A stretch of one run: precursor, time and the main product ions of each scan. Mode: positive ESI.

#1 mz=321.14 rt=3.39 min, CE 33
* 182.00;100
* 303.04;14
* 164.06;3

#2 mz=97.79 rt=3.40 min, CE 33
* 97.86;100
* 68.86;2
* 54.91;1

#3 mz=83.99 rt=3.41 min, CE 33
* 83.81;100
* 83.01;3

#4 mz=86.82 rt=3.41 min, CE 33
* 86.99;100
* 68.88;1

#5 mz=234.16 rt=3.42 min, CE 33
* 217.11;100

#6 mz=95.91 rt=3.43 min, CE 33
* 95.90;100
* 94.86;88

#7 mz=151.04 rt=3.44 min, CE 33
* 122.93;100
* 151.09;22
* 123.98;15

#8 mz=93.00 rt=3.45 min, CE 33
* 93.00;100
* 60.71;2
* 75.05;1

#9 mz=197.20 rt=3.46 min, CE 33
* 179.03;100
* 135.03;58
* 161.02;12
* 163.97;11
* 107.06;3
* 164.99;2

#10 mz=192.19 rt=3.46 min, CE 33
* 175.00;100

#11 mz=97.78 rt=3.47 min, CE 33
* 97.92;100
* 68.89;1
* 94.90;1

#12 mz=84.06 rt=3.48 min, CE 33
* 83.86;100

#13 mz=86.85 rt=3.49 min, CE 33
* 86.94;100
* 85.94;94

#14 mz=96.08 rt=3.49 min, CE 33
* 95.99;100
* 94.94;83

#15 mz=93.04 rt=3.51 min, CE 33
* 92.99;100
* 60.79;2
* 73.88;2
* 74.76;1
* 56.94;1

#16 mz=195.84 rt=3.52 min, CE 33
* 163.88;100
* 181.65;4
* 177.95;3
* 176.98;3

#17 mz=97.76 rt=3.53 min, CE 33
* 97.91;100
* 68.85;2
* 69.96;2
* 54.96;1

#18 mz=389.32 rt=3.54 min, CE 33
* 313.31;100
* 371.54;65
* 325.28;42
* 372.37;35
* 314.21;32
* 326.32;24
* 370.84;23
* 343.41;13
* 312.40;10
* 344.42;8
* 342.74;6
* 324.21;3

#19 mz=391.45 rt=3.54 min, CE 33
* 372.18;100
* 314.19;71
* 326.35;43
* 313.25;35
* 373.27;23
* 344.32;15
* 315.21;14
* 327.38;10
* 325.39;7
* 149.02;4
* 345.23;4
* 374.28;3
* 343.12;3
* 328.43;2

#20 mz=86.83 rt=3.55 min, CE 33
* 86.96;100
* 85.90;66

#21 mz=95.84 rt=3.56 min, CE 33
* 95.85;100
* 67.05;1

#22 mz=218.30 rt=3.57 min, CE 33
* 200.19;100
* 105.93;20
* 88.03;19
* 101.92;16
* 201.21;14
* 174.20;6
* 69.96;5

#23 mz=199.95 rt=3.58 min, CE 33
* 182.12;100
* 181.31;4

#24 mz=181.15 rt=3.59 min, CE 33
* 134.02;100
* 133.06;57
* 135.08;29
* 162.05;3
* 160.97;3
* 136.06;3
* 132.26;2

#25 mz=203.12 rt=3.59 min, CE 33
* 159.15;100
* 160.10;16
* 184.98;10
* 158.01;4
* 153.90;2

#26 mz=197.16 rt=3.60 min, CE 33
* 180.01;100
* 164.08;37
* 179.06;34
* 163.14;29
* 164.97;27
* 178.27;18
* 167.90;14
* 166.17;11
* 152.08;10
* 134.21;8
* 182.15;7
* 181.11;7
* 161.11;7
* 151.03;6
* 136.90;6
* 136.24;5
* 197.27;5
* 169.13;4
* 135.14;4
* 125.08;4
* 119.20;4
* 118.60;3
* 99.80;3
* 154.26;3
* 91.95;3
* 131.04;3
* 95.18;2

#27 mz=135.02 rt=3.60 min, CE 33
* 134.97;100
* 89.03;3

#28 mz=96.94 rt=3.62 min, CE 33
* 96.95;100
* 54.91;2
* 68.75;1

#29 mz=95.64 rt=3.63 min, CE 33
* 95.98;100
* 94.97;89

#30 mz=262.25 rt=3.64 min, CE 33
* 200.25;100
* 244.19;13
* 201.27;12
* 245.17;2

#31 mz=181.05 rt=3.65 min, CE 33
* 133.99;100
* 133.02;60
* 135.00;22
* 162.98;5
* 131.98;4
* 161.94;3
* 160.99;3

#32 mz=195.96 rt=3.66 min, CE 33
* 163.96;100
* 163.23;36
* 177.95;7
* 181.65;6
* 177.02;4
* 178.91;3
* 134.17;2

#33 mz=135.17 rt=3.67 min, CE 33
* 134.97;100
* 88.88;34
* 106.95;1
* 117.03;1

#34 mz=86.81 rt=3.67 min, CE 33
* 86.89;100
* 68.93;1

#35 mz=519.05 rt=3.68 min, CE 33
* 341.25;100
* 357.09;60
* 323.11;44
* 339.19;30
* 327.15;18
* 321.28;14
* 501.23;10
* 291.20;6
* 217.24;5
* 487.46;3
* 500.46;3
* 307.30;2

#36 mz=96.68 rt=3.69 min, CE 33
* 96.81;100
* 68.93;1

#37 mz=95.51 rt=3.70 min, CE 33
* 95.94;100
* 94.95;85

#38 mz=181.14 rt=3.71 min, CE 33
* 134.06;100
* 133.09;85
* 135.05;28
* 162.98;12
* 162.09;6
* 148.97;4
* 160.90;2
* 136.06;2

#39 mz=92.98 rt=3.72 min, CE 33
* 92.87;100
* 74.04;1

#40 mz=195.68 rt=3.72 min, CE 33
* 163.91;100
* 163.12;25
* 178.07;5
* 177.06;4
* 181.91;4
* 134.04;2

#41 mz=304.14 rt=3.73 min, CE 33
* 286.70;100
* 200.12;52
* 198.94;16
* 218.24;9
* 285.27;7
* 257.13;5
* 285.94;5
* 258.26;5
* 172.01;4
* 272.14;2
* 271.16;2

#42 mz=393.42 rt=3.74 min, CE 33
* 202.95;100
* 148.94;80
* 261.11;74
* 231.20;58
* 273.28;41
* 201.00;40
* 150.06;38
* 185.13;38
* 280.08;31
* 376.30;28
* 360.47;25
* 375.37;24
* 361.51;23
* 333.41;22
* 303.38;21
* 213.27;18
* 262.05;18
* 167.01;15
* 347.17;14
* 274.21;14
* 260.42;12
* 167.95;12
* 279.12;11
* 374.30;9
* 357.08;9
* 233.19;8
* 289.79;8
* 315.18;7

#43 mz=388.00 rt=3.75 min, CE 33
* 371.34;100
* 370.39;64
* 355.28;41
* 356.09;36
* 369.47;33
* 341.21;27
* 315.31;26
* 328.35;25
* 327.09;22
* 344.48;22
* 213.17;21
* 352.98;18
* 368.48;16
* 207.28;16
* 351.66;15
* 342.76;13
* 329.18;12
* 219.25;12
* 372.48;11
* 311.45;11
* 296.08;10
* 214.20;10
* 378.54;10
* 181.10;9
* 352.37;9
* 208.26;8
* 359.13;8
* 346.35;7

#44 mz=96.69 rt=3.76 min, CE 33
* 96.94;100
* 68.89;1

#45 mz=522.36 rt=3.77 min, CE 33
* 329.28;100
* 504.46;41
* 505.44;20
* 503.45;19
* 330.31;16
* 191.96;14
* 328.27;10
* 331.33;6
* 193.07;5
* 227.17;4
* 313.24;4
* 458.29;4
* 324.28;4
* 325.33;4
* 457.29;3
* 311.11;3
* 255.25;3
* 226.19;2
* 164.08;2
* 502.40;2
* 459.41;2

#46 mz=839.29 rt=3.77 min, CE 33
* 821.44;100
* 659.38;37
* 820.76;16
* 789.35;10
* 677.31;7
* 802.38;6
* 788.45;5
* 627.38;5
* 554.23;4
* 803.38;3

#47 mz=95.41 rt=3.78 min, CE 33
* 95.87;100
* 95.01;74
* 94.14;14

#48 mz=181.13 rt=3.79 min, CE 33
* 134.04;100
* 132.92;66
* 134.99;25
* 163.01;14
* 162.07;6
* 149.07;4
* 160.90;2

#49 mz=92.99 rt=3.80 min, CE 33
* 92.98;100
* 60.76;4
* 91.03;2

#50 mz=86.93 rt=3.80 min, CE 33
* 86.85;100
* 68.95;1

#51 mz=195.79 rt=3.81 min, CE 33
* 163.91;100
* 162.98;18
* 177.14;6
* 178.04;5
* 181.62;4
* 134.17;3

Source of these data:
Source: Nicotiana tabacum
Material: leaf
Strain: White Burley
Method: LC-MS positive ion mode, Thermo LTQ
Project: M-CMV infected Nicotiana tabacum
